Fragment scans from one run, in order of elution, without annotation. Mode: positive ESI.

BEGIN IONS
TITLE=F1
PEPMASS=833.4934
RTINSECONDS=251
75.0107 8
85.0336 7
99.0146 18
101.0306 6
111.0162 41
112.0201 2
115.0482 25
137.1081 12
141.0671 4
143.0464 100
144.0500 7
147.0939 3
157.0636 2
161.0589 3
165.1056 6
169.0645 4
175.0759 28
176.0798 3
207.1200 14
208.1239 2
225.1321 22
226.1360 4
243.1442 32
244.1470 5
261.1566 3
467.2969 5
485.3078 8
486.3107 3
END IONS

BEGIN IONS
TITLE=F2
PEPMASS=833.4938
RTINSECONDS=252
75.0108 8
85.0331 6
99.0147 17
101.0306 7
111.0163 39
112.0201 3
115.0482 27
137.1080 12
141.0673 5
143.0465 100
144.0502 8
147.0938 2
161.0586 2
161.1113 2
165.1063 4
169.0645 3
175.0761 28
176.0800 3
207.1202 15
208.1237 2
225.1322 22
226.1366 3
243.1443 29
244.1480 4
261.1555 3
467.2961 4
485.3071 8
486.3102 2
END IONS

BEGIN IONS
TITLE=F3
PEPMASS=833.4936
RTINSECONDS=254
75.0109 9
83.0174 2
85.0334 7
99.0147 19
101.0305 7
111.0164 37
112.0201 3
115.0481 27
137.1083 11
141.0670 4
143.0465 100
144.0502 8
147.0936 2
161.0588 2
165.1062 5
169.0647 4
175.0760 24
176.0796 3
207.1204 15
208.1241 2
225.1322 21
226.1359 3
243.1443 28
244.1476 4
261.1562 3
467.2954 4
485.3066 7
END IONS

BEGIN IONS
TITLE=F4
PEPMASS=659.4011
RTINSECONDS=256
75.0108 12
81.0384 2
83.0172 5
85.0335 12
95.0554 3
99.0143 25
101.0301 14
107.0557 3
109.0723 8
111.0164 42
115.0476 33
119.0594 5
131.0451 3
137.1079 17
141.0668 13
143.0464 100
144.0497 9
147.0939 12
157.0627 2
161.0592 4
161.1106 5
165.0699 3
165.1056 20
169.0665 3
170.1347 3
175.0759 15
189.1076 6
207.1206 40
208.1239 5
225.1321 24
226.1353 4
243.1442 29
244.1468 8
261.1593 3
414.2721 3
657.2982 5
END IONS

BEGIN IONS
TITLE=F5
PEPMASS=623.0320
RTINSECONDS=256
269.9244 4
287.9362 5
289.9321 6
290.9165 4
331.9455 11
351.9507 8
353.9503 4
393.9646 19
395.9608 4
413.9712 13
415.9674 11
455.9838 15
457.9787 6
475.9917 18
477.9856 34
478.9860 4
540.0042 88
541.0066 8
558.0145 27
623.0316 100
END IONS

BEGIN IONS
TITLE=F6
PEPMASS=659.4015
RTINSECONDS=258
75.0112 7
85.0333 11
99.0149 24
101.0297 10
107.0569 3
109.0729 7
111.0165 45
115.0478 30
116.0521 4
119.0589 7
123.0551 3
125.0329 3
137.1083 18
141.0676 20
143.0468 100
144.0499 6
147.0943 14
161.0599 4
161.1110 5
165.0675 7
165.1053 15
169.0643 8
170.1347 6
175.0763 19
207.1205 38
208.1254 6
225.1339 25
226.1355 3
243.1438 32
244.1478 7
261.1561 4
414.2715 5
473.3283 3
496.2737 4
498.2706 3
657.2947 21
END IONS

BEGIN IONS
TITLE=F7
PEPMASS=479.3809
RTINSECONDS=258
86.0652 15
88.0440 4
106.0577 5
132.0774 17
148.0738 9
210.1680 78
211.1711 11
223.0483 4
225.0277 3
228.1797 40
229.1843 7
295.2628 30
296.2663 5
323.2589 20
324.2633 5
341.2703 15
342.2740 3
348.2817 25
349.2849 5
366.2931 7
370.2426 13
371.2476 4
372.2419 3
378.2940 3
384.2596 100
385.2623 19
386.2567 19
387.2644 3
402.2726 4
412.2555 20
413.2596 5
414.2520 4
420.2367 4
433.3755 3
461.3697 4
479.3823 12
END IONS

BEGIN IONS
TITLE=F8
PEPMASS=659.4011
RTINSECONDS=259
75.0113 15
85.0327 10
95.0553 4
99.0148 31
101.0304 16
105.0050 3
109.0732 9
111.0166 41
115.0481 36
119.0583 3
123.0544 4
132.0775 6
137.1081 19
141.0665 17
143.0466 100
144.0493 9
147.0936 13
151.0528 3
157.0634 6
161.1102 10
165.0704 4
165.1056 14
169.0641 8
170.1324 6
175.0761 22
176.0798 3
189.1081 4
207.1206 37
208.1234 6
225.1335 33
243.1436 31
244.1471 5
261.1570 5
414.2728 5
598.2795 8
657.2975 24
END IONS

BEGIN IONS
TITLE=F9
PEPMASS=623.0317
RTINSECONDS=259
287.9362 5
289.9319 6
331.9443 10
351.9506 7
353.9481 4
393.9641 19
413.9709 14
415.9670 11
455.9835 17
457.9786 5
475.9908 20
477.9854 33
540.0040 87
541.0064 9
558.0157 28
559.0153 4
623.0320 100
END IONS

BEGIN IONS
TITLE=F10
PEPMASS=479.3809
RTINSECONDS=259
86.0648 6
88.0453 4
106.0577 4
130.0605 4
132.0774 9
146.0568 2
148.0735 9
210.1677 32
211.1705 4
223.0465 2
225.0247 3
228.1799 17
229.1840 3
295.2625 11
296.2667 2
299.0493 3
323.2603 8
341.2704 7
348.2813 17
349.2846 3
366.2932 4
370.2438 12
371.2453 2
372.2437 2
384.2590 100
385.2618 21
386.2565 22
387.2603 4
402.2690 2
412.2548 22
413.2587 4
414.2539 4
420.2365 4
479.3802 6
END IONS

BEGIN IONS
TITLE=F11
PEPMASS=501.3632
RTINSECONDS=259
144.0786 6
348.2822 3
370.2636 7
378.2914 6
379.2961 3
380.3065 5
384.2588 25
385.2613 6
386.2596 6
388.2752 85
389.2786 20
390.2788 3
406.2404 11
407.2450 3
408.2413 3
416.2705 3
430.2892 23
431.2908 5
460.2976 2
466.2652 100
467.2688 23
468.2627 20
469.2653 4
501.3631 62
END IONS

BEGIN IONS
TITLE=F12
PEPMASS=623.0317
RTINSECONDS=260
125.9660 4
269.9229 4
289.9312 5
331.9452 9
333.9394 4
351.9522 7
353.9480 4
393.9639 17
413.9728 11
415.9681 11
455.9833 17
457.9778 5
475.9897 19
477.9851 35
478.9838 4
540.0042 94
541.0078 9
558.0153 27
623.0314 100
END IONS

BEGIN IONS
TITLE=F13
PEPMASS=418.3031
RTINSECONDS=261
88.0443 7
102.0631 5
120.0753 26
142.0623 2
350.2968 62
351.3001 16
352.3066 3
364.3140 19
365.3167 3
382.3246 2
386.2747 100
387.2787 27
388.2721 33
389.2767 5
400.2916 34
401.2932 10
402.2896 12
418.3026 11
END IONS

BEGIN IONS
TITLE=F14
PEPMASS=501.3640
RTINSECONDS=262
144.0784 6
348.2810 5
370.2648 8
378.2949 4
384.2593 40
385.2613 9
386.2573 10
388.2757 74
389.2787 18
390.2815 2
406.2419 13
407.2445 3
408.2386 3
416.2711 3
430.2876 19
431.2912 4
466.2654 100
467.2684 23
468.2637 22
469.2685 3
501.3637 58
END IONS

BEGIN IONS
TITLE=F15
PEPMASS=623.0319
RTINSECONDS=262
287.9349 4
289.9320 5
331.9436 9
351.9507 5
353.9474 4
373.9555 5
393.9632 16
413.9700 11
415.9665 11
455.9830 17
457.9779 5
475.9906 16
477.9857 31
478.9835 4
540.0036 81
541.0056 8
558.0153 24
559.0176 4
623.0317 100
END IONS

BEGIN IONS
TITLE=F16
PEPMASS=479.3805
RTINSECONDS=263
86.0649 6
88.0447 3
106.0580 4
130.0613 4
132.0767 7
142.0622 3
146.0572 3
148.0739 10
162.0912 3
210.1682 21
211.1717 3
223.0454 2
225.0278 2
228.1800 12
280.1015 3
295.2626 7
299.0507 3
323.2573 6
341.2689 4
348.2806 13
349.2871 3
366.2941 3
370.2436 12
371.2459 3
372.2410 3
380.3082 2
384.2594 100
385.2623 20
386.2564 21
387.2588 3
412.2565 25
413.2594 4
414.2528 6
420.2382 6
422.2367 2
479.3815 4
END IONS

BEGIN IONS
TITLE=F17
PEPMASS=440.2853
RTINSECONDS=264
404.3067 100
405.3102 27
406.3125 3
440.2842 62
END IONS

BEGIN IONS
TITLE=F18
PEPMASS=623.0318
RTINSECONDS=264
287.9361 4
289.9302 6
329.9497 4
331.9441 11
351.9504 7
353.9464 4
373.9554 5
393.9637 20
395.9600 4
413.9700 12
415.9676 15
455.9833 16
457.9784 5
475.9903 18
477.9850 35
540.0040 95
541.0071 11
558.0150 29
559.0182 4
623.0315 100
END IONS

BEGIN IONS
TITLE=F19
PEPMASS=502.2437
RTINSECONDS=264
132.0768 2
144.0779 8
145.0791 2
146.0560 3
195.0808 10
196.0825 2
236.1814 2
254.1982 5
308.1740 10
321.2752 2
348.2812 10
349.2754 3
370.2540 3
376.2444 2
380.3026 2
384.2590 100
385.2626 26
386.2573 32
387.2622 6
388.2734 17
389.2819 5
390.2606 3
404.3092 5
405.3150 2
406.2279 7
420.2420 2
430.2896 6
431.2805 2
440.2854 3
442.2809 2
459.3107 7
462.3137 2
466.2643 45
467.2684 12
468.2664 12
470.2981 2
END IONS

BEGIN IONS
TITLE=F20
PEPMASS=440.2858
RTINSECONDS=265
404.3071 100
405.3102 26
406.3145 4
440.2847 31
END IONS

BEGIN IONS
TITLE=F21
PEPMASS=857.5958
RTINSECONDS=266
404.3072 100
405.3107 24
406.3143 3
440.2850 50
441.2885 13
442.2831 15
443.2857 3
855.4753 4
END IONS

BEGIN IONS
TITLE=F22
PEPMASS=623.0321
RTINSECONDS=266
269.9243 4
287.9345 5
289.9314 6
290.9173 4
291.9254 4
331.9445 10
351.9516 8
353.9478 4
393.9639 19
395.9599 4
413.9718 10
415.9669 11
455.9830 17
457.9778 6
475.9897 17
477.9852 32
540.0041 88
541.0062 10
558.0149 27
623.0319 100
END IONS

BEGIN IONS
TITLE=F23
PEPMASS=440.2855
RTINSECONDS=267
404.3069 100
405.3106 26
406.3146 4
440.2847 13
END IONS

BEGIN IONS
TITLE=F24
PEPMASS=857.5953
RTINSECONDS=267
404.3073 100
405.3105 25
406.3138 3
440.2849 34
441.2887 9
442.2834 10
443.2867 2
END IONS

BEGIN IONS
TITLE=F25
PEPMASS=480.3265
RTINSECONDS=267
86.0655 6
126.0652 2
132.0781 6
139.0863 2
144.0782 4
153.0300 12
156.0799 4
164.0467 12
170.1330 3
174.0910 2
180.0793 8
186.0931 5
195.0803 4
198.0947 76
199.0983 12
208.0759 5
220.0786 24
223.0520 4
224.0710 3
225.0275 4
226.0288 2
238.0895 2
268.1742 2
280.1030 100
281.1078 15
282.1133 4
299.0499 5
380.3105 31
381.3128 5
384.2578 2
396.2576 3
398.3148 4
399.3222 2
462.3119 3
478.3362 2
480.3293 2
END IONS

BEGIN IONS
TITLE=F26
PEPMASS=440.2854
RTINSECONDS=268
404.3069 100
405.3101 25
406.3137 3
440.2853 20
END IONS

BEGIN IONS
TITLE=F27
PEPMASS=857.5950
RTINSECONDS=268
404.3073 100
405.3111 25
406.3143 3
440.2856 50
441.2886 14
442.2838 15
443.2876 3
END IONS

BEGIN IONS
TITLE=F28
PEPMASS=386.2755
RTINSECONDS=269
105.0419 2
129.0528 3
149.0022 3
350.2969 100
351.2999 21
352.3103 2
386.2753 52
END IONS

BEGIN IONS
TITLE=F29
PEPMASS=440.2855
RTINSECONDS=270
380.3093 5
404.3072 100
405.3105 24
406.3138 4
408.3051 2
440.2855 12
END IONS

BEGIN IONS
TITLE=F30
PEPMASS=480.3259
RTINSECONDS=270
86.0651 5
132.0770 12
139.0901 3
150.0668 4
153.0291 35
154.0332 3
156.0796 14
164.0467 21
174.0929 6
180.0800 20
184.0758 4
186.0927 11
198.0938 74
199.0972 11
200.1085 5
208.0773 17
220.0777 24
221.0803 3
224.0737 9
226.1281 3
238.0896 4
268.1006 3
280.1027 100
281.1058 15
299.0504 3
380.3090 72
381.3116 20
384.2582 3
396.2590 17
397.2667 3
398.2622 4
398.3199 9
399.3239 3
462.3172 8
463.3182 4
480.3311 3
END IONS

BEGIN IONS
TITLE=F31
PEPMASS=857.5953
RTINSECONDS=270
404.3074 100
405.3110 26
406.3121 3
440.2854 21
441.2876 6
442.2839 6
855.4738 4
END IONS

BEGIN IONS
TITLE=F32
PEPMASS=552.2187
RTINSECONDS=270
360.2819 20
361.2849 5
396.2603 22
397.2635 5
398.2577 6
432.2378 100
433.2409 25
434.2351 63
435.2389 15
436.2340 9
442.2881 14
443.2917 3
468.2154 3
470.2144 3
478.2655 6
480.2613 2
514.2434 31
515.2455 8
516.2407 21
517.2441 5
518.2381 3
END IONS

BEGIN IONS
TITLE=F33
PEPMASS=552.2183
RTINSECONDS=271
360.2818 21
361.2854 6
396.2596 22
397.2629 6
398.2580 6
432.2377 100
433.2417 26
434.2350 60
435.2387 15
436.2338 9
442.2879 12
443.2909 3
468.2159 3
470.2147 3
478.2642 5
514.2428 28
515.2462 7
516.2400 17
517.2436 4
518.2383 3
END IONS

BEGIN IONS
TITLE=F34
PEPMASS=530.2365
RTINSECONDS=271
102.0622 8
144.0782 6
162.0908 24
360.2815 8
388.2780 5
396.2594 20
397.2631 5
398.2578 6
412.2565 3
418.2217 3
424.2562 8
426.2597 4
432.2377 100
433.2415 27
434.2359 59
435.2386 15
436.2334 9
460.2341 42
461.2374 11
462.2316 26
463.2341 7
464.2312 4
468.2153 30
469.2187 7
470.2126 26
471.2165 7
472.2110 8
492.2606 4
494.2592 4
496.2120 11
497.2144 3
498.2090 10
499.2108 3
500.2064 4
528.2378 6
530.2352 6
END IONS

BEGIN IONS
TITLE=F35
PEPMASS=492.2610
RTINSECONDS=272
81.0383 3
86.0649 3
93.0390 4
95.0558 5
102.0637 6
121.0745 6
135.0925 3
144.0785 7
156.0786 5
162.0909 21
163.0927 3
170.1334 4
182.1337 4
209.0963 4
267.1728 3
267.2289 3
277.1593 3
331.1523 3
333.1464 3
360.2840 6
362.2975 3
378.2945 3
396.2601 100
397.2634 21
398.2582 26
399.2633 4
424.2570 46
425.2599 12
426.2556 11
432.2372 40
433.2402 10
434.2357 27
435.2440 5
460.2326 20
461.2368 5
462.2312 11
END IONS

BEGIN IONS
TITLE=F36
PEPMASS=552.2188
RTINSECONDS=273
360.2816 21
361.2856 5
396.2602 27
397.2627 7
398.2578 9
399.2614 2
432.2381 100
433.2416 26
434.2355 62
435.2391 15
436.2332 9
442.2875 11
443.2914 3
468.2158 3
470.2133 3
478.2659 7
480.2635 2
514.2431 25
515.2462 6
516.2404 16
517.2433 4
518.2401 3
END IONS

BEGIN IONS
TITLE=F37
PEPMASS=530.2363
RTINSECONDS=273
102.0622 8
144.0783 8
162.0904 22
360.2824 11
388.2783 5
396.2599 27
397.2638 7
398.2584 7
412.2541 3
424.2557 11
425.2592 3
426.2634 5
432.2377 100
433.2414 27
434.2358 61
435.2388 15
436.2336 10
448.2329 3
460.2337 43
461.2372 12
462.2312 24
463.2354 7
464.2290 5
468.2151 27
469.2185 7
470.2122 25
471.2169 7
472.2103 9
492.2613 4
494.2585 4
496.2100 11
497.2129 3
498.2085 10
500.2070 4
528.2365 5
530.2361 7
END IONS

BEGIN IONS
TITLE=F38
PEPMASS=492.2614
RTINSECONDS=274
81.0379 3
93.0398 4
95.0556 6
102.0623 5
107.0572 4
109.0723 3
121.0751 6
123.0914 3
131.0619 3
135.0925 4
144.0776 7
156.0800 6
162.0903 25
170.1336 4
184.0774 3
331.1472 5
333.1487 3
360.2817 7
362.2975 20
363.3016 3
390.2942 10
396.2592 100
397.2641 25
398.2632 35
399.2624 6
400.2709 3
424.2560 42
425.2593 11
426.2629 15
432.2378 40
433.2399 12
434.2373 24
435.2401 4
460.2327 17
461.2364 5
462.2344 10
END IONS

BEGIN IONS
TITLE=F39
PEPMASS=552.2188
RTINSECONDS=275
360.2817 20
361.2850 5
396.2602 30
397.2632 8
398.2580 10
399.2612 2
432.2379 100
433.2412 26
434.2360 60
435.2386 15
436.2338 9
442.2881 13
443.2908 3
468.2163 5
470.2129 4
478.2660 9
479.2691 3
480.2635 3
514.2430 28
515.2469 8
516.2408 18
517.2445 5
518.2393 3
END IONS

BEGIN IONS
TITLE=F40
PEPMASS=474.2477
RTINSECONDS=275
354.2475 4
402.2917 6
438.2692 100
439.2736 27
440.2668 31
441.2693 4
474.2479 18
END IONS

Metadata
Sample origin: Moorena bouillonii
Mass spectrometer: impact HD
This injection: latitude and longitude as deposited: 16.85 N, 112.35 E; extract: dichloromethane-methanol (2:1); material: cyanobacterial biomass; shrimp association: shrimp; setting: Paracel Islands
Project: Moorena bouillonii extracts
Keywords: Cyanobacterium, Moorena bouillonii
